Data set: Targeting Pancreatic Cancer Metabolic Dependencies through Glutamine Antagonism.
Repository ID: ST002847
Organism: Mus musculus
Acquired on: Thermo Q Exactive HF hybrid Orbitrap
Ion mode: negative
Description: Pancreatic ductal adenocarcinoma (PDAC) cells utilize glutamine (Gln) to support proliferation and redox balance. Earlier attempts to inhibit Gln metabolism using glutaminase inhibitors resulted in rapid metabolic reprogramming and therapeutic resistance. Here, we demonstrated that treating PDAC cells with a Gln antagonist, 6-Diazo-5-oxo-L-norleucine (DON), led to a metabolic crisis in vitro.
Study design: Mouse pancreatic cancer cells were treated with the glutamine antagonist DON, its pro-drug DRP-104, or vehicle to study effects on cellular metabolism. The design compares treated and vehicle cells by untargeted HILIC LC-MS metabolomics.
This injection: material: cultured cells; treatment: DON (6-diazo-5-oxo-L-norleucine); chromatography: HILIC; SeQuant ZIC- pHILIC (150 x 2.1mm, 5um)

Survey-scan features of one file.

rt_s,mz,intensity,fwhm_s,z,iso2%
1007,121.9980,3.0e4,8,-,-
1007,78.0814,2.9e4,8,-,-
1007,299.9999,2.7e4,17,2,-
1009,376.0986,1.6e5,19,1,-
1009,174.9368,2.7e4,16,-,-
1010,622.9889,7.0e4,17,1,-
1010,402.9939,3.2e4,16,-,-
1010,78.1053,2.9e4,5,-,-
1011,338.9877,1.5e5,31,1,-
1011,80.9640,9.5e4,17,-,-
1011,135.9698,7.8e4,44,-,-
1011,325.1834,6.0e4,133,1,-
1011,91.0368,5.3e4,12,-,-
1011,173.0083,4.9e4,19,-,-
1011,122.0215,3.8e4,16,-,-
1013,190.9718,8.5e4,13,-,-
1013,91.0056,4.3e4,9,-,-
1013,96.9515,3.3e4,9,-,-
1014,78.0937,2.8e4,11,-,-
1015,116.9816,4.7e4,27,-,-
1015,240.8700,2.8e4,22,-,-
1017,204.0327,1.2e5,16,1,-
1017,94.9957,4.8e4,9,-,-
1018,362.0831,1.8e5,11,1,-
1018,248.0225,1.1e5,16,-,-
1018,191.0657,7.2e4,14,-,-
1018,134.8642,4.4e4,13,-,-
1026,94.9961,9.3e4,31,-,-
1026,191.0672,7.3e4,15,-,-
1026,94.9631,6.6e4,16,-,-
1026,91.0368,5.2e4,15,-,-
1026,87.0075,5.0e4,75,-,-
1026,164.9585,2.8e4,31,-,-
1028,96.9858,4.1e4,37,-,-
1028,122.0201,3.2e4,4,-,-
1029,173.9566,5.0e4,16,-,-
1030,80.9640,8.2e4,18,-,-
1030,329.0487,2.9e4,23,-,-
1032,127.9832,3.8e4,20,-,-
1033,134.8643,6.5e4,18,-,-
